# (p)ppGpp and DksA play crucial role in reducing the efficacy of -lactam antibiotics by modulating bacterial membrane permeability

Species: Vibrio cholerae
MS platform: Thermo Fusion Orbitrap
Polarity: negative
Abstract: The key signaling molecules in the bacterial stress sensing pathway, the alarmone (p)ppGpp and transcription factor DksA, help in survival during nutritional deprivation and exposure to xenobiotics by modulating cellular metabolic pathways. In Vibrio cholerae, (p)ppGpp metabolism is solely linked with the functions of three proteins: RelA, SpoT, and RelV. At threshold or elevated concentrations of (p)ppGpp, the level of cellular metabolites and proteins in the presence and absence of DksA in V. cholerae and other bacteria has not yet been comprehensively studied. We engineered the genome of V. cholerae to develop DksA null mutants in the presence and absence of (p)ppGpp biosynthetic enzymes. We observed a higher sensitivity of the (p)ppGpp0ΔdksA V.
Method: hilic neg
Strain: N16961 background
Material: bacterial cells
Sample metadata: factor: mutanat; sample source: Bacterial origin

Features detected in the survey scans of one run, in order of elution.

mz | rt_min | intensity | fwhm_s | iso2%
230.0759 | 8.50 | 9.3e3 | 12 | -
243.0754 | 8.53 | 4.6e4 | 12 | -
227.1014 | 8.53 | 3.7e4 | 11 | -
219.0309 | 8.53 | 2.2e4 | 14 | -
203.0569 | 8.53 | 2.0e4 | 12 | -
245.0547 | 8.53 | 7.9e3 | 9 | -
221.0280 | 8.53 | 6.6e3 | 14 | -
272.9135 | 8.53 | 5.7e3 | 53 | -
185.0907 | 8.53 | 5.5e3 | 12 | -
221.0668 | 8.53 | 5.4e3 | 57 | -
414.8504 | 8.53 | 4.6e3 | 18 | -
246.0499 | 8.56 | 1.3e4 | 12 | -
205.0539 | 8.56 | 6.9e3 | 9 | -
270.2158 | 8.56 | 5.2e3 | 76 | -
194.9058 | 8.56 | 4.8e3 | 53 | -
157.0516 | 8.56 | 4.7e3 | 14 | -
194.9466 | 8.59 | 1.4e4 | 191 | -
166.0509 | 8.59 | 9.3e3 | 92 | -
180.8399 | 8.59 | 8.2e3 | 14 | -
115.0035 | 8.59 | 7.3e3 | 108 | -
215.0328 | 8.59 | 5.2e3 | 180 | -
131.0824 | 8.62 | 1.9e4 | 14 | -
255.1076 | 8.62 | 9.2e3 | 12 | -
134.8647 | 8.62 | 6.1e3 | 113 | -
231.0631 | 8.62 | 5.6e3 | 11 | -
202.9605 | 8.62 | 5.0e3 | 30 | -
164.0352 | 8.62 | 4.9e3 | 28 | -
320.8043 | 8.62 | 4.7e3 | 34 | -
271.0816 | 8.65 | 1.2e4 | 11 | -
387.2755 | 8.65 | 8.7e3 | 53 | -
169.0869 | 8.65 | 5.9e3 | 76 | -
352.9451 | 8.65 | 4.8e3 | 34 | -
247.0371 | 8.68 | 9.6e3 | 12 | -
173.0818 | 8.68 | 4.6e3 | 55 | -
444.8233 | 8.71 | 5.7e3 | 286 | -
125.8998 | 8.80 | 5.3e3 | 118 | -
270.9161 | 8.83 | 1.4e4 | 411 | -
141.0920 | 8.83 | 5.1e3 | 58 | -
236.9714 | 8.83 | 4.7e3 | 74 | -
330.8798 | 8.85 | 7.4e3 | 212 | -
158.1266 | 8.85 | 4.9e3 | 37 | -
394.9297 | 8.85 | 4.6e3 | 18 | -
279.2332 | 8.88 | 6.0e3 | 317 | -
338.8852 | 8.88 | 4.6e3 | 34 | -
108.0211 | 8.88 | 4.5e3 | 28 | -
119.0249 | 8.91 | 6.2e3 | 271 | -
113.0606 | 8.91 | 5.4e3 | 83 | -
492.8370 | 8.91 | 5.1e3 | 14 | -
320.7469 | 8.91 | 4.8e3 | 32 | -
426.7942 | 8.94 | 1.0e4 | 96 | -
344.8487 | 8.94 | 9.9e3 | 308 | -
378.8856 | 8.94 | 8.3e3 | 152 | -
312.1723 | 8.94 | 7.8e3 | 166 | -
378.9045 | 8.94 | 6.3e3 | 231 | -
612.7955 | 8.94 | 5.0e3 | 12 | -
328.8174 | 8.97 | 1.2e4 | 196 | -
312.8488 | 8.97 | 6.6e3 | 152 | -
143.0712 | 9.00 | 3.7e4 | 85 | -
228.2051 | 9.00 | 1.6e4 | 278 | -
265.1481 | 9.00 | 6.1e3 | 359 | -
135.8947 | 9.00 | 4.9e3 | 110 | -
428.8568 | 9.03 | 6.6e3 | 285 | -
382.8864 | 9.03 | 5.6e3 | 108 | -
336.9712 | 9.03 | 5.6e3 | 148 | -
136.9225 | 9.03 | 5.1e3 | 115 | -
136.8916 | 9.06 | 1.3e4 | 184 | -
410.8264 | 9.06 | 5.4e3 | 249 | -
540.7456 | 9.06 | 5.3e3 | 43 | -
123.0279 | 9.09 | 6.2e3 | 110 | -
214.9495 | 9.09 | 5.5e3 | 50 | -
346.9283 | 9.09 | 5.3e3 | 237 | -
312.9269 | 9.09 | 4.5e3 | 62 | -
310.8513 | 9.12 | 1.3e4 | 201 | -
170.9021 | 9.12 | 8.4e3 | 157 | -
390.2946 | 9.12 | 6.6e3 | 136 | -
213.1860 | 9.12 | 4.8e3 | 83 | -
572.8605 | 9.15 | 9.8e3 | 226 | -
78.9187 | 9.15 | 6.6e3 | 154 | -
306.8353 | 9.15 | 5.9e3 | 127 | -
384.7839 | 9.15 | 5.6e3 | 101 | -
502.7897 | 9.15 | 4.6e3 | 18 | -
96.9599 | 9.18 | 6.0e3 | 178 | -
476.8625 | 9.18 | 5.2e3 | 90 | -
339.2002 | 9.21 | 5.8e3 | 60 | -
404.8124 | 9.21 | 5.4e3 | 205 | -
368.8931 | 9.24 | 1.7e4 | 272 | -
550.8137 | 9.24 | 7.8e3 | 127 | -
534.8393 | 9.24 | 5.0e3 | 50 | -
158.0902 | 9.24 | 4.7e3 | 18 | -
98.9667 | 9.27 | 4.8e4 | 14 | -
134.0470 | 9.27 | 3.3e4 | 9 | -
180.8399 | 9.30 | 8.0e3 | 30 | -
202.9604 | 9.30 | 4.9e3 | 81 | -
240.9165 | 9.30 | 4.5e3 | 62 | -
158.9700 | 9.33 | 3.2e4 | 99 | -
330.8147 | 9.33 | 1.0e4 | 163 | -
110.8999 | 9.33 | 5.6e3 | 81 | -
272.8381 | 9.33 | 5.4e3 | 106 | -
588.7513 | 9.33 | 5.2e3 | 88 | -
352.8619 | 9.39 | 2.4e4 | 457 | -
